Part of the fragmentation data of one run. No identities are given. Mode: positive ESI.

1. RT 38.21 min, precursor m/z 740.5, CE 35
M/Z: 599.4
RelativeIntensity: 100

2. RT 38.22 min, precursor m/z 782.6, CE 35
M/Z: 319.4 322.2 380.3 439.1 456.2 502.4 520.2 540.4 571.5 599.6 602.7 639.2 682.1 708.0 742.5 744.3 746.6 764.4
RelativeIntensity: 18 9 7 12 13 100 36 8 7 14 14 51 21 55 11 9 8 26

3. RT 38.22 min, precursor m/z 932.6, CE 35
M/Z: 289.4 455.4 681.6 734.6 873.2
RelativeIntensity: 34 18 100 28 29

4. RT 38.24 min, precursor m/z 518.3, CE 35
M/Z: 184.3 500.3
RelativeIntensity: 36 100

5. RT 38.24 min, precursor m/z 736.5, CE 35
M/Z: 595.3
RelativeIntensity: 100

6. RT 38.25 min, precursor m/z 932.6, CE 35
M/Z: 521.2 653.5 654.5 706.2 770.6 817.4 822.8 824.6 914.3
RelativeIntensity: 26 19 25 31 35 26 100 9 18

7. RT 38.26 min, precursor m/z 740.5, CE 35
M/Z: 599.5
RelativeIntensity: 100

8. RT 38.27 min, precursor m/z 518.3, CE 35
M/Z: 184.1 500.3
RelativeIntensity: 35 100

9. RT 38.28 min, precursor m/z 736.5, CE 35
M/Z: 595.4
RelativeIntensity: 100

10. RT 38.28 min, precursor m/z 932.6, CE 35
M/Z: 417.2 457.4 496.9 572.2 573.1 593.5 655.2 721.3 770.2 794.8
RelativeIntensity: 21 23 86 26 21 77 100 62 57 9

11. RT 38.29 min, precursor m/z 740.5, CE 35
M/Z: 599.4
RelativeIntensity: 100

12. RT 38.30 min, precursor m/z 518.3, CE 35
M/Z: 184.1 500.3
RelativeIntensity: 38 100

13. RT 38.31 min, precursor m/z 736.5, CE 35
M/Z: 595.3
RelativeIntensity: 100

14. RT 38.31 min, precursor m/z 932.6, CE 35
M/Z: 457.4 636.6 647.7 653.4 654.4 661.6 735.2 905.8
RelativeIntensity: 12 18 27 49 100 57 13 31

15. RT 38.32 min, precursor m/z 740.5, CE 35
M/Z: 599.4
RelativeIntensity: 100

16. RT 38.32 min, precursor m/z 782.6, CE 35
M/Z: 251.3 348.5 388.2 452.3 502.3 520.2 523.2 549.2 610.4 620.6 637.8 651.3 674.5 709.5 719.1 723.2 735.1 736.7
RelativeIntensity: 25 22 23 27 77 30 24 73 25 34 81 76 33 24 42 24 34 100

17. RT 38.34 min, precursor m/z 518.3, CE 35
M/Z: 184.1 500.3
RelativeIntensity: 32 100

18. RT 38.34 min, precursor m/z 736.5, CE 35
M/Z: 595.3
RelativeIntensity: 100

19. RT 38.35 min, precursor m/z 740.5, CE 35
M/Z: 599.4
RelativeIntensity: 100

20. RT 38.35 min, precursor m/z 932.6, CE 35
M/Z: 389.1 733.1 735.0 747.4 770.3 834.4 902.5 915.0
RelativeIntensity: 12 60 72 69 18 7 45 100

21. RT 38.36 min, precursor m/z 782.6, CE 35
M/Z: 319.1 443.7 455.1 458.5 502.3 507.4 520.2 572.7 641.8 651.6 653.2 684.3 689.0 736.2 747.4 759.7 764.4 765.3
RelativeIntensity: 17 15 9 12 100 37 42 9 29 47 25 6 12 32 16 33 17 16

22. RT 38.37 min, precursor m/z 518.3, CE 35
M/Z: 184.2 500.3
RelativeIntensity: 34 100

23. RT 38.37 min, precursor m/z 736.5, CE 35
M/Z: 595.3
RelativeIntensity: 100

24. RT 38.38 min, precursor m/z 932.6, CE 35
M/Z: 511.0 586.2 655.3 715.0 779.2 782.5
RelativeIntensity: 78 67 93 33 36 100

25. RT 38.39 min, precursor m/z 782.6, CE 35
M/Z: 443.5 447.2 500.7 502.4 520.1 599.4 608.7 651.1 652.1 688.7 693.2 708.2 708.9 723.4 736.3 759.7 762.5 764.2
RelativeIntensity: 12 6 12 38 49 24 15 8 57 11 13 100 16 34 36 18 29 73

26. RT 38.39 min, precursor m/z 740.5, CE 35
M/Z: 599.4
RelativeIntensity: 100

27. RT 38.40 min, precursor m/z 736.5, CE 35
M/Z: 595.3
RelativeIntensity: 100

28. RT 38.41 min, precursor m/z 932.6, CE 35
M/Z: 491.8 565.5 592.1 604.2 653.1 788.4 789.4 876.5 884.2
RelativeIntensity: 81 24 40 93 30 66 45 26 100

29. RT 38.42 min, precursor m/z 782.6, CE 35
M/Z: 254.3 326.4 380.2 420.3 454.2 502.3 520.4 561.0 599.5 683.7 684.5 707.7 715.4 735.7 737.9 745.3 764.4 765.1
RelativeIntensity: 12 28 26 12 31 100 84 18 19 26 15 20 39 31 11 15 75 13

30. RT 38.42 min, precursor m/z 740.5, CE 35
M/Z: 599.3
RelativeIntensity: 100

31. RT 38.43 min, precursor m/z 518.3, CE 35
M/Z: 184.2 500.4
RelativeIntensity: 35 100

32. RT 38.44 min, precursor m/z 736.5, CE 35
M/Z: 595.3
RelativeIntensity: 100

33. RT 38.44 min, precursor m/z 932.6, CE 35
M/Z: 487.3 532.4 560.6 635.8 655.1 661.3 681.3 683.2 730.2 796.4
RelativeIntensity: 15 15 10 34 28 48 24 100 28 13

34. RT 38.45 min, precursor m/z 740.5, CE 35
M/Z: 599.4
RelativeIntensity: 100

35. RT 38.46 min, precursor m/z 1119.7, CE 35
M/Z: 682.4 794.3 841.6 957.3 958.0 1078.6 1101.5
RelativeIntensity: 45 93 86 13 52 12 100

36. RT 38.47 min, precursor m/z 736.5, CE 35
M/Z: 595.3
RelativeIntensity: 100

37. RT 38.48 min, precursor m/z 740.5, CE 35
M/Z: 599.4
RelativeIntensity: 100

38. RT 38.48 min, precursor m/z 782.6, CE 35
M/Z: 502.5 506.4 519.8 520.5 548.4 613.0 620.1 623.7 624.4 628.7 651.3 672.8 699.4 708.5 735.5 746.5 751.8 764.2
RelativeIntensity: 98 17 42 36 43 23 100 16 56 14 30 14 54 22 25 16 37 26

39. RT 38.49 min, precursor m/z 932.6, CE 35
M/Z: 271.3 401.3 543.3 600.1 652.9 654.2 722.1 858.9 895.9 906.7 914.1
RelativeIntensity: 56 100 39 26 97 68 64 66 58 40 51

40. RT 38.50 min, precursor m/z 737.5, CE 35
M/Z: 595.8 596.4
RelativeIntensity: 34 100

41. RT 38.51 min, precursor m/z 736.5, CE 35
M/Z: 595.3
RelativeIntensity: 100

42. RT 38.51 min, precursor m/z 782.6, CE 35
M/Z: 295.2 310.1 319.1 502.3 518.5 520.4 558.6 573.3 599.5 606.4 641.4 675.1 685.8 691.0 698.5 736.1 763.9 765.1
RelativeIntensity: 10 24 8 100 14 68 47 8 27 28 25 54 14 14 16 20 21 11

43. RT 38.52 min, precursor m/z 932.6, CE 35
M/Z: 291.3 292.3 319.3 386.8 479.2 519.5 655.3 785.9 837.5 853.6 875.9 914.9
RelativeIntensity: 100 34 17 58 68 46 17 52 40 58 47 51

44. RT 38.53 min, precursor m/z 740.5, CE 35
M/Z: 599.4
RelativeIntensity: 100

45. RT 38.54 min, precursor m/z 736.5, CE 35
M/Z: 595.4
RelativeIntensity: 100

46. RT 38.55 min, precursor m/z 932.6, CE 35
M/Z: 391.5 532.3 681.1 689.5 693.1 756.1 816.2
RelativeIntensity: 21 81 22 8 37 6 100

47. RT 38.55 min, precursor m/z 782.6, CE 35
M/Z: 231.6 387.4 397.1 406.3 502.4 520.4 546.7 569.6 596.4 610.4 620.7 624.1 627.2 641.7 693.8 694.6 708.2 736.6
RelativeIntensity: 11 15 17 14 100 26 20 23 14 12 15 14 14 12 15 11 23 24

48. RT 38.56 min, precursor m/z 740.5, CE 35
M/Z: 599.5
RelativeIntensity: 100

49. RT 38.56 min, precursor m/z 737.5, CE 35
M/Z: 595.6 596.5
RelativeIntensity: 17 100

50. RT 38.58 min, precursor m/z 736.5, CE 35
M/Z: 595.3
RelativeIntensity: 100

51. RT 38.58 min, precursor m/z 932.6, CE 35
M/Z: 655.2 666.4 683.5 770.7 872.4 875.4
RelativeIntensity: 100 93 42 95 42 64

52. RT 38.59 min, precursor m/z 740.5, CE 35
M/Z: 599.4
RelativeIntensity: 100

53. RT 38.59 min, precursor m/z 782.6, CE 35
M/Z: 299.4 345.4 502.4 542.8 594.0 627.4 640.7 698.5 703.0 710.2 727.1 736.4 746.1 750.0 759.6 764.9 765.6 767.1
RelativeIntensity: 37 11 100 32 25 14 17 11 11 10 11 92 82 10 20 24 36 39

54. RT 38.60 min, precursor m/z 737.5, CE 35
M/Z: 595.6 596.4
RelativeIntensity: 16 100

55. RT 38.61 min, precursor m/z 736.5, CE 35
M/Z: 595.4
RelativeIntensity: 100

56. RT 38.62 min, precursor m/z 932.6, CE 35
M/Z: 536.4 653.3 770.2 886.4
RelativeIntensity: 100 74 94 71

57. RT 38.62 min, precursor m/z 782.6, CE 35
M/Z: 443.3 450.2 456.3 463.2 488.1 502.2 520.3 617.5 618.2 620.4 642.5 652.2 670.4 689.3 734.3 754.4 764.5 765.6
RelativeIntensity: 24 36 24 19 45 98 100 30 36 46 65 36 26 30 22 22 19 30

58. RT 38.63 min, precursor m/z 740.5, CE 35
M/Z: 599.4
RelativeIntensity: 100

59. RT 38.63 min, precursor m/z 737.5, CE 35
M/Z: 595.6 596.4
RelativeIntensity: 20 100

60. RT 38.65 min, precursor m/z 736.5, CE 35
M/Z: 595.4
RelativeIntensity: 100

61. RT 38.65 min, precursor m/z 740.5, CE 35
M/Z: 599.5
RelativeIntensity: 100

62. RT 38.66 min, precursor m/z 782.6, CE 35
M/Z: 246.4 363.8 385.4 443.2 459.3 462.6 499.9 502.4 508.2 517.3 520.2 599.4 620.5 623.1 641.2 663.2 751.9 763.6
RelativeIntensity: 13 25 35 7 16 17 22 100 14 8 93 7 6 11 7 6 6 56

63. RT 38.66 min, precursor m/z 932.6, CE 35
M/Z: 309.7 547.4 681.4 689.4 748.5 902.2 914.4
RelativeIntensity: 90 39 100 77 39 45 55

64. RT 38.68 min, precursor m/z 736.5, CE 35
M/Z: 595.3
RelativeIntensity: 100

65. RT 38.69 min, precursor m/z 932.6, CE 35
M/Z: 655.3 800.1 809.6 874.3 886.1 896.6 914.2 916.0
RelativeIntensity: 98 27 100 74 89 50 72 18

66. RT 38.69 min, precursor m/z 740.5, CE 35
M/Z: 599.5
RelativeIntensity: 100

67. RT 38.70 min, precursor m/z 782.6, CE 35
M/Z: 308.2 395.5 436.5 469.1 502.3 504.2 520.1 538.1 554.3 590.4 599.5 610.4 623.4 652.7 699.3 736.3 761.0 764.5
RelativeIntensity: 16 12 10 14 48 11 100 9 47 11 13 16 19 25 32 32 10 45

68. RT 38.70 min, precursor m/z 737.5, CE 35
M/Z: 595.7 596.5
RelativeIntensity: 37 100

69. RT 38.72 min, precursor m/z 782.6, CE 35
M/Z: 290.3 332.5 336.6 360.5 408.1 451.5 472.5 502.4 520.2 555.0 589.9 599.7 684.9 694.1 708.0 731.5 736.0 755.3
RelativeIntensity: 10 9 7 9 6 7 8 100 12 10 8 6 8 9 63 6 13 11

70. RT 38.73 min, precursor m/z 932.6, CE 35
M/Z: 363.2 493.1 590.3 653.5 681.8 713.1 714.6 770.5 798.3 839.1 886.4 889.5
RelativeIntensity: 15 42 18 46 40 66 35 100 19 51 49 94

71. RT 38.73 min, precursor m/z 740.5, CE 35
M/Z: 599.4
RelativeIntensity: 100

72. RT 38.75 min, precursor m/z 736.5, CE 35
M/Z: 595.3
RelativeIntensity: 100

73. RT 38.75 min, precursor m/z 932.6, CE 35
M/Z: 290.7 681.6 682.4 683.2 734.1 815.5 872.0 896.1
RelativeIntensity: 25 10 43 100 40 24 15 8

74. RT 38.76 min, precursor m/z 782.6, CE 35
M/Z: 228.1 236.1 262.2 315.4 373.0 458.3 502.4 520.3 547.8 587.4 595.6 599.7 626.3 641.4 699.6 700.7 723.4 746.6
RelativeIntensity: 10 10 15 51 17 13 100 76 48 8 17 30 28 26 48 22 14 14
